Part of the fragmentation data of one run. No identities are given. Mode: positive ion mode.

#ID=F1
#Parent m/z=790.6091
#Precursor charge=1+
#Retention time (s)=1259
#m/e;norm. int.
125.000;4
184.073;100
185.077;42
186.078;39
187.081;9

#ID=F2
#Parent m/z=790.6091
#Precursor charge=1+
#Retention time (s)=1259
#m/e;norm. int.
184.061;100
185.070;50
186.080;47
187.097;10
188.047;2

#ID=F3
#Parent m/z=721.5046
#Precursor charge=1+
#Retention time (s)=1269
#m/e;norm. int.
104.140;2
158.101;3
171.055;3
184.073;100
185.076;14
197.064;3
235.071;3
259.065;3
280.298;14
350.961;3
360.080;3
361.435;3
387.399;3
483.832;3
551.321;4
591.977;2
592.036;3
592.914;3
643.814;3
647.840;3
716.172;3

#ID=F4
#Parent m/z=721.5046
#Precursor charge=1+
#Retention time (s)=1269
#m/e;norm. int.
184.094;100
185.155;9
192.006;2
225.133;2
269.224;2
283.340;14
295.219;2
308.805;3
311.178;3
329.140;3
345.260;4
437.252;2
480.478;4
488.465;2
575.610;6
580.722;3
591.408;4
597.664;22
617.529;3
621.940;3
650.744;3
659.647;5
661.596;6
662.674;3
663.540;8
679.667;2
685.656;2
686.463;2
689.611;2
691.606;3
703.524;4
712.713;3

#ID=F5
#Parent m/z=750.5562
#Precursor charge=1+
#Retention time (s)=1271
#m/e;norm. int.
184.064;100
185.078;17
186.043;4
359.247;3
364.364;14
387.354;6
390.334;13
392.478;14
609.625;3
625.599;61
626.622;54
651.759;4
652.625;2
663.589;6
706.664;5
707.671;7
732.619;6
733.721;2

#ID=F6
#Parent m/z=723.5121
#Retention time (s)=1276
#m/e;norm. int.
111.042;4
115.845;5
120.966;19
146.981;19
158.168;5
168.160;4
184.073;26
185.076;14
186.079;11
214.857;5
317.053;5
448.122;5
491.414;5
523.791;6
599.500;6
603.534;71
604.611;5
625.516;100

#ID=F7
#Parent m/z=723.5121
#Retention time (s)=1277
#m/e;norm. int.
184.060;4
598.504;5
599.536;14
603.565;9
625.543;100
663.348;7
664.526;15
705.490;7
706.497;6

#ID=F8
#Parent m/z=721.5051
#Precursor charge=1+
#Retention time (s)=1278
#m/e;norm. int.
184.073;100
185.077;29
186.078;14

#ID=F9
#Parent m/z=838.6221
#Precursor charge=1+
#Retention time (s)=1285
#m/e;norm. int.
184.103;100
185.051;14
186.098;3
778.626;12
779.622;13

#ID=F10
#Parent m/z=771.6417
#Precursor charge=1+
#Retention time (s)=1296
#m/e;norm. int.
184.044;100
185.031;2
710.608;3
711.573;17
712.548;5
753.623;13

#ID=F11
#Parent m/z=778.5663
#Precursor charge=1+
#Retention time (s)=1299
#m/e;norm. int.
364.321;2
385.330;11
386.337;18
387.346;11
389.410;33
390.351;100
392.345;50
393.334;56
394.329;22
418.327;9
637.655;7
759.687;11
760.677;32

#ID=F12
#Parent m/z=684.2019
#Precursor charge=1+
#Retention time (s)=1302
#m/e;norm. int.
147.066;7
149.045;36
167.055;5
207.032;8
209.012;2
221.084;48
223.064;7
225.043;33
239.095;17
266.999;8
281.051;19
285.009;24
295.103;3
299.062;16
324.986;4
341.018;100
342.997;2
355.070;67
359.028;93
400.985;18
415.036;3
418.995;6
429.089;32
475.003;8

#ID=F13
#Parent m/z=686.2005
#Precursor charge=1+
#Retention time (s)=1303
#m/e;norm. int.
147.066;14
149.045;70
151.042;10
167.055;10
207.032;12
221.084;79
222.085;20
223.079;24
225.043;54
226.043;15
227.039;17
239.095;26
266.999;11
281.051;22
283.048;12
285.009;33
286.010;12
287.006;17
299.062;21
301.059;12
341.018;100
342.018;58
343.016;98
355.070;65
356.071;36
357.068;70
359.028;88
360.028;53
361.026;92
400.984;12
401.984;11
402.982;22
429.088;21
430.089;18
431.087;44
477.001;12

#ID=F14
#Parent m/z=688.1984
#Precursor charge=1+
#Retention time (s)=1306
#m/e;norm. int.
149.045;47
151.041;17
221.084;46
222.085;20
223.080;33
225.043;29
226.043;13
227.039;20
239.095;16
241.091;14
283.048;16
285.009;11
287.007;19
301.059;13
341.018;28
342.019;36
343.015;100
344.015;51
345.014;41
355.069;17
356.071;24
357.067;68
358.068;34
359.059;33
360.029;27
361.026;89
362.026;39
363.024;38
402.982;16
403.980;10
404.983;10
430.090;8
431.086;42
432.087;16
433.084;30
478.998;9

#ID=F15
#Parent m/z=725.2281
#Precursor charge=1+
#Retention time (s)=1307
#m/e;norm. int.
163.995;2
386.279;5
387.266;2
412.289;2
441.373;2
544.662;3
561.626;3
562.596;3
583.506;4
601.597;4
602.699;2
666.553;3
681.533;100
682.522;42
707.729;2

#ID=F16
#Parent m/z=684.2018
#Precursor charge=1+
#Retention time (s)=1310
#m/e;norm. int.
147.066;6
149.045;32
167.055;4
207.032;8
221.084;47
223.064;7
225.043;33
239.095;17
266.999;7
281.051;19
285.009;20
295.103;3
299.061;14
324.985;3
341.018;100
355.070;73
359.028;93
400.984;17
415.036;4
418.995;6
429.088;43
475.003;9
489.055;3

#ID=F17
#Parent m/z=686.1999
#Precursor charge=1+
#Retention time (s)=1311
#m/e;norm. int.
221.069;2
341.019;6
342.148;4
343.006;9
355.061;12
356.126;5
357.103;14
429.088;44
430.138;34
431.082;100
447.199;3

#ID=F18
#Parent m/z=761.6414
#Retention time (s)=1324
#m/e;norm. int.
184.008;100
185.030;28
186.061;12
742.833;3
743.677;20

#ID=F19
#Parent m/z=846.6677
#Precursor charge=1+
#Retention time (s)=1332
#m/e;norm. int.
184.065;2
661.713;15
705.700;3
787.619;40
788.657;100
816.547;8
829.034;4
833.817;3

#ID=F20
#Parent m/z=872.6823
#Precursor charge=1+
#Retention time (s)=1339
#m/e;norm. int.
184.165;11
309.329;11
552.634;3
575.753;2
599.793;2
657.093;2
687.781;6
689.778;2
784.638;3
807.833;3
812.773;13
813.726;49
814.876;100
833.866;13
834.712;6
836.151;2
842.143;16
842.925;30
853.956;3
854.853;9
855.655;20

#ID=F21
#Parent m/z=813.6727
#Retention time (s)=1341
#m/e;norm. int.
184.026;100
185.067;20
186.082;5
753.537;3
794.676;11
795.729;17

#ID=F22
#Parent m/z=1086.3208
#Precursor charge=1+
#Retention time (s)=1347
#m/e;norm. int.
267.009;4
268.154;5
281.151;6
282.255;8
341.015;8
355.104;35
356.171;17
371.244;6
429.171;31
430.217;13
445.313;5
446.059;8
503.198;23
504.270;19
577.275;11
578.247;12
791.411;5
799.180;4
800.137;9
807.900;5
811.893;4
815.262;6
820.824;4
833.807;4
983.216;8
1022.457;6
1027.767;12
1037.062;20
1038.337;100
1051.121;5
1052.328;26
1054.299;8
1055.598;8
1068.975;4
1070.011;17
1071.141;9

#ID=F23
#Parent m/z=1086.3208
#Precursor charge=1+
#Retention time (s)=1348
#m/e;norm. int.
266.988;11
281.043;19
325.101;6
341.031;8
355.117;76
371.174;13
429.185;59
445.272;16
503.189;55
519.282;6
577.132;18
741.432;5
790.322;5
799.219;7
815.596;5
833.864;8
981.415;6
982.231;17
995.948;6
996.568;5
998.066;10
999.028;5
1021.195;7
1025.500;7
1026.105;6
1026.902;12
1027.867;6
1035.727;11
1036.741;45
1037.408;100
1051.335;35
1052.424;5
1053.453;17
1068.399;20
1069.202;41
1070.313;35

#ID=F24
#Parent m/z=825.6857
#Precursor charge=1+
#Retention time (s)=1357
#m/e;norm. int.
184.102;100
185.059;4
642.730;2
765.690;15
766.647;22
795.549;6
796.434;7
807.767;16

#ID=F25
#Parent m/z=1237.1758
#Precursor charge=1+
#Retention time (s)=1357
#m/e;norm. int.
606.322;21
717.779;17
801.329;28
821.942;46
823.134;26
825.806;84
831.766;73
834.836;55
837.703;58
838.918;79
839.606;27
844.661;42
845.712;45
857.195;18
917.805;30
929.280;20
929.934;47
937.927;38
947.628;22
953.145;21
984.770;40
1056.076;26
1061.976;21
1067.359;18
1101.117;25
1107.887;21
1115.192;64
1132.998;16
1178.778;35
1189.118;38
1202.234;35
1205.270;67
1206.139;31
1207.063;43
1219.951;28
1221.142;100

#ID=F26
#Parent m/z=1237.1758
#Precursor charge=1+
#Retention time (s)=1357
#m/e;norm. int.
617.776;14
676.456;15
784.598;15
799.950;25
802.196;18
819.167;21
821.638;51
822.676;73
824.211;22
825.669;58
827.627;18
831.081;51
834.747;28
835.409;18
837.400;100
838.025;49
848.611;15
856.099;18
856.918;37
877.108;16
899.474;23
913.480;25
916.690;18
925.204;14
926.584;19
929.121;22
947.893;14
1130.175;15
1151.830;16
1188.374;57
1202.349;22
1203.153;31
1204.164;44
1219.063;34
1220.127;44
1223.658;22

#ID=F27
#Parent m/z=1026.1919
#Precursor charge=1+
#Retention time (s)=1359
#m/e;norm. int.
147.066;15
149.045;72
167.055;10
209.010;3
221.084;47
225.042;17
239.095;13
281.051;18
285.008;7
299.062;17
326.967;6
341.018;9
344.976;11
355.068;8
359.029;9
400.984;24
415.037;6
418.996;9
436.363;3
460.951;31
461.497;2
471.296;2
475.005;12
499.143;2
534.970;34
537.581;2
572.121;2
594.937;43
608.988;14
654.905;35
668.956;15
728.923;100
742.977;22
816.970;4
855.168;2

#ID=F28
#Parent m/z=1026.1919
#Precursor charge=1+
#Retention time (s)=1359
#m/e;norm. int.
905.070;17
993.102;100
1009.090;27

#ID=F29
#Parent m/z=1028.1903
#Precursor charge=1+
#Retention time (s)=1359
#m/e;norm. int.
906.314;3
907.192;14
995.121;100
995.799;3
1011.154;27

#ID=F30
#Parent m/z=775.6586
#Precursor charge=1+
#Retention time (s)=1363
#m/e;norm. int.
184.048;100
185.061;20
186.043;5
756.736;14
757.722;10

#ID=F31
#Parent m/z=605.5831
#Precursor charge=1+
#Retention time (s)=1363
#m/e;norm. int.
299.278;53
300.301;3
345.329;2
346.361;46
569.894;4
570.593;57
586.586;3
588.509;100

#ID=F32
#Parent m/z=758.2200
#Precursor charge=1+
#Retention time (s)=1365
#m/e;norm. int.
147.066;12
149.045;67
167.055;10
184.073;12
207.032;7
221.084;52
223.063;5
225.043;34
239.095;18
266.999;5
281.051;100
285.009;14
295.103;4
299.061;85
324.987;3
326.965;10
341.018;72
344.976;18
355.070;51
359.028;64
400.984;6
415.036;64
429.088;20
460.951;3
475.003;8
503.108;5

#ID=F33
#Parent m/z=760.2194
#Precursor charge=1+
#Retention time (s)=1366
#m/e;norm. int.
147.066;19
149.045;100
150.044;12
151.042;14
167.055;14
184.073;39
207.032;9
221.084;55
222.084;14
223.080;13
225.043;38
227.039;9
239.095;20
281.051;94
282.051;38
283.048;40
285.009;16
299.061;77
300.061;31
301.058;36
341.017;51
342.018;30
343.016;39
344.976;16
346.974;12
355.069;35
356.070;18
357.068;30
359.028;49
360.028;26
361.026;42
415.036;31
416.036;22
417.034;43
429.088;8
431.086;11

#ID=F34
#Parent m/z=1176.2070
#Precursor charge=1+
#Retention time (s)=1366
#m/e;norm. int.
832.292;3
951.063;2
952.192;5
966.229;13
1039.148;12
1040.278;57
1054.252;9
1065.626;2
1069.081;2
1070.313;10
1127.599;10
1128.286;77
1140.704;4
1142.213;100
1144.101;26
1159.052;5
1160.323;28

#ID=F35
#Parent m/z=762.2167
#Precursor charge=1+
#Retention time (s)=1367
#m/e;norm. int.
147.066;17
149.045;100
150.043;17
151.042;33
184.073;80
221.084;47
222.086;20
223.081;34
225.043;34
227.039;19
239.095;18
281.051;67
282.051;46
283.048;81
284.049;19
294.315;25
299.061;59
300.061;38
301.059;69
302.059;18
341.017;27
342.017;28
343.016;58
344.015;21
355.068;17
356.070;17
357.067;43
359.030;27
360.029;26
361.026;52
362.025;20
416.036;22
417.034;52
418.034;32
419.032;26
638.585;30

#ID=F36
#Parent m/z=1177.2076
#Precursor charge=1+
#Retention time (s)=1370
#m/e;norm. int.
590.400;2
780.164;4
792.641;22
805.527;3
884.842;3
952.117;2
953.628;5
968.125;4
1040.091;3
1041.072;6
1042.165;31
1043.324;2
1056.695;3
1072.091;3
1085.790;2
1130.018;51
1130.638;2
1144.128;100
1145.684;12
1146.405;4
1149.611;3
1161.986;19
1162.773;3

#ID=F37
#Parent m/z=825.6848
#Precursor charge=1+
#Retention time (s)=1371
#m/e;norm. int.
184.062;100
764.761;3
765.680;19
766.659;30
795.878;6
796.661;3
807.763;22

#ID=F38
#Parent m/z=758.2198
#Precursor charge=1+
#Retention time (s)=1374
#m/e;norm. int.
147.066;13
149.045;73
167.055;12
184.073;32
207.032;6
209.011;2
221.084;53
223.063;4
225.043;34
239.095;19
266.999;7
281.051;100
285.009;15
295.102;3
299.061;86
324.986;4
326.965;13
341.018;70
344.976;22
355.070;49
359.028;64
400.985;6
415.036;54
429.089;14
460.951;3
475.002;7
503.105;2

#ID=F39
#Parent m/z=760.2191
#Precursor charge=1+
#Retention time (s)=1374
#m/e;norm. int.
147.066;7
149.045;33
151.041;5
184.073;100
185.077;4
221.084;23
222.083;5
223.077;6
225.043;13
226.042;3
239.094;10
281.051;35
282.051;12
283.048;15
285.009;3
286.010;3
299.062;33
300.061;8
301.058;15
341.017;17
342.017;10
343.016;18
344.977;5
346.978;4
355.069;11
356.070;7
357.068;12
359.028;18
360.029;8
361.026;14
415.036;12
416.037;7
417.035;21
429.085;4
431.089;7
477.003;3

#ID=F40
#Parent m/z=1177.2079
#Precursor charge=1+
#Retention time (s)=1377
#m/e;norm. int.
430.026;4
707.651;4
788.462;3
800.259;4
821.861;3
822.638;5
823.879;4
848.611;3
879.179;5
880.597;5
882.278;3
911.472;3
949.585;3
967.218;6
1032.956;4
1037.897;3
1041.101;26
1070.621;9
1071.322;4
1085.314;7
1088.974;4
1091.906;3
1117.997;8
1118.919;4
1119.962;8
1128.011;10
1129.169;48
1141.331;6
1142.511;14
1143.271;30
1144.503;7
1145.330;17
1148.903;4
1160.128;14
1161.156;100
1161.891;5

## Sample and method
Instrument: LTQ Velos ETD
Study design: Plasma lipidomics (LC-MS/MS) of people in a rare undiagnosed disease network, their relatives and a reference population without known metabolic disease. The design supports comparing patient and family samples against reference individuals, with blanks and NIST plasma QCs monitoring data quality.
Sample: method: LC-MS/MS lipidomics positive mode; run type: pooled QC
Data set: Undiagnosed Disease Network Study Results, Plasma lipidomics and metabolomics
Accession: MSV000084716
